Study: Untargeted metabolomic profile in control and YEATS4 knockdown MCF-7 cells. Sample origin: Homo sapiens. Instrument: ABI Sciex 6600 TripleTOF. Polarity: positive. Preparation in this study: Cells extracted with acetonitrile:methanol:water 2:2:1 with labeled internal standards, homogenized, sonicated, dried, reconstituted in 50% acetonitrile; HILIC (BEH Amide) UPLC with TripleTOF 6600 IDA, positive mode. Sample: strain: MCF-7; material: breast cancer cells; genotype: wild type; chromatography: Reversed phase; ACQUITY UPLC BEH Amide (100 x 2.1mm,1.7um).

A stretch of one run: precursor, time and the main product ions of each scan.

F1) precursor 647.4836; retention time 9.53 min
Small peaks [<10%] | 461.8214	453.1943	441.3178	403.2580	174.9553	136.0688	131.0423	87.9593	51.9410
Big peaks [>50%] | 647.4926

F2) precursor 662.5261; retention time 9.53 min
Mid-size peaks [10-50%] | 232.9387	230.2397	172.9165	169.1031	160.8526	122.1414	54.0763
Big peaks [>50%] | 647.4891	566.8335	136.0688

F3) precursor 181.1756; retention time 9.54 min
Small peaks [<10%] | 80.0489	58.0791	40.0332
Mid-size peaks [10-50%] | 181.1738	166.1537	125.1104	96.9982	71.9521	54.9865
Big peaks [>50%] | 98.9791

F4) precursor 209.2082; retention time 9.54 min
Mid-size peaks [10-50%] | 120.9577	105.0596	98.9861	78.9825	71.0525	48.9626
Big peaks [>50%] | 194.1498	193.1465	181.1776	124.0750

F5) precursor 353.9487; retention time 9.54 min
Small peaks [<10%] | 62.9307	57.0120
Mid-size peaks [10-50%] | 341.9238	340.9266	313.9231	312.9328	258.9682	209.1914	162.0545
Big peaks [>50%] | 285.9076

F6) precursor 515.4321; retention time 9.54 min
Mid-size peaks [10-50%] | 315.1668	285.8909	161.0274	160.0765	150.9190	127.1480	111.0501
Big peaks [>50%] | 143.0211	115.0275	55.0188

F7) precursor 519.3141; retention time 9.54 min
Mid-size peaks [10-50%] | 420.8533	341.0278	334.0720	313.1392	291.2769	213.7755	156.0850	143.0161	69.0214
Big peaks [>50%] | 519.3173

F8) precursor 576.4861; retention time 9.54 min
Mid-size peaks [10-50%] | 342.0122	328.0679	255.1759	195.1203	190.0806	171.9312	123.9623	97.0023
Big peaks [>50%] | 402.0062	105.0034

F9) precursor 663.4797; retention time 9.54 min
Small peaks [<10%] | 136.0673	123.0409	109.0304
Mid-size peaks [10-50%] | 542.0825	524.0648	495.3000	428.0424	232.0817
Big peaks [>50%] | 607.4124	551.3589

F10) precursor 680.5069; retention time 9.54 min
Small peaks [<10%] | 495.2968	268.2064	248.1289	202.2215	187.8050	127.9400	122.1539
Mid-size peaks [10-50%] | 551.3325
Big peaks [>50%] | 663.4865	607.4019

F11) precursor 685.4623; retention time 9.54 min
Mid-size peaks [10-50%] | 561.0302	551.3490	356.0796	216.8522	207.0524	149.9503	89.0356
Big peaks [>50%] | 663.4683	607.4227	430.1064

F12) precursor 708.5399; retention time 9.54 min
Small peaks [<10%] | 685.4835	495.2875	444.4058	148.0102	137.9871	88.8765	46.0664
Mid-size peaks [10-50%] | 607.4089	551.3589
Big peaks [>50%] | 663.4865

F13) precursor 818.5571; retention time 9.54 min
Mid-size peaks [10-50%] | 792.7806	708.5649	607.4054	317.2611	227.7898	195.2460	182.1892	179.8710
Big peaks [>50%] | 663.4901	156.0815

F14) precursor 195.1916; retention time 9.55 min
Mid-size peaks [10-50%] | 180.1764	179.1573	139.1286	138.1209	123.0892	73.9893	64.0865	55.9820	41.9186
Big peaks [>50%] | 195.1910

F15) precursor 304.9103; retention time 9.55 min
Mid-size peaks [10-50%] | 224.0825	204.1286	190.1853	185.0858	184.0872	150.0570	125.0051	82.0123	71.0869
Big peaks [>50%] | 110.0748

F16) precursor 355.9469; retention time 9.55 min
Mid-size peaks [10-50%] | 343.9355	315.9108	314.9174	242.9385	123.0752	93.0610	64.9286	61.0431
Big peaks [>50%] | 342.9172	287.9095

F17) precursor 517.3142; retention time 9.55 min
Mid-size peaks [10-50%] | 415.9635	365.3870	343.9173	272.7666	244.0482	213.1677	196.2370	182.0830	123.9217
Big peaks [>50%] | 517.3080

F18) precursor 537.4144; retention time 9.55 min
Small peaks [<10%] | 504.1183	416.0351	299.3163	282.2904	222.0947	148.0735	147.0730
Mid-size peaks [10-50%] | 282.0614	281.0545
Big peaks [>50%] | 537.4135

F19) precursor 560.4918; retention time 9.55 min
Small peaks [<10%] | 182.2328	175.0503	123.8700	101.0494	79.0137	77.9269
Mid-size peaks [10-50%] | 537.4135	218.0708	156.0815
Big peaks [>50%] | 46.0664

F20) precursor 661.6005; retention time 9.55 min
Mid-size peaks [10-50%] | 253.9740	234.7979	211.9793	132.1193	120.9191	118.9951	94.0683	66.9427	40.0376
Big peaks [>50%] | 661.5981

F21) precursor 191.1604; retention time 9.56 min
Small peaks [<10%] | 191.1633	176.1005	149.9348	131.0762	43.0683	40.0385
Mid-size peaks [10-50%] | 133.0903	132.0870
Big peaks [>50%] | 148.1128	108.9057

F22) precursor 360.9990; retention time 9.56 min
Mid-size peaks [10-50%] | 146.8788	130.0709	116.8630	115.9487	102.9984	85.9139	58.9995	52.0444	50.9823
Big peaks [>50%] | 166.9699

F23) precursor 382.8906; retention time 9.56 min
Mid-size peaks [10-50%] | 138.8253	119.0380
Big peaks [>50%] | 364.8847	267.7301	260.1614	250.2564	183.0856	182.0886	71.0644	46.0645

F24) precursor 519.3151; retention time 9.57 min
Small peaks [<10%] | 298.9784	213.1307	177.1895	169.8020	159.0716	156.0797	146.9844	143.0799	138.8899
Big peaks [>50%] | 519.3108

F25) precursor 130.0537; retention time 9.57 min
Mid-size peaks [10-50%] | 82.0772	70.0691	53.0427	51.0214	48.9803	44.0189	43.0554	41.9250
Big peaks [>50%] | 84.0844	56.0525

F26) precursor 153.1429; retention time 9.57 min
Mid-size peaks [10-50%] | 153.1404	124.1032	109.0656	67.0243	53.0396	48.0290	43.0278	40.9507
Big peaks [>50%] | 136.0361	96.0661

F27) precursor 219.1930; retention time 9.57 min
Mid-size peaks [10-50%] | 98.9791	84.0445	47.0397	46.0655
Big peaks [>50%] | 176.1508	162.1296	146.0963	143.9487	136.9309	118.9230

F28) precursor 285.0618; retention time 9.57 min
Mid-size peaks [10-50%] | 134.0990	123.0518	121.9257	118.9184	114.0378	69.0354	62.0043	57.0693	55.9295
Big peaks [>50%] | 268.1005

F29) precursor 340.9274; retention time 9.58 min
Small peaks [<10%] | 86.0964	77.9008	77.0374	62.9273	61.0793	46.9694	44.0543
Mid-size peaks [10-50%] | 263.9516	251.0062
Big peaks [>50%] | 46.0664

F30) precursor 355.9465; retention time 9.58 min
Small peaks [<10%] | 90.1076	84.0831	57.0714
Mid-size peaks [10-50%] | 343.9329	315.9157	314.9223	242.9341	201.0839
Big peaks [>50%] | 342.9250	287.9071
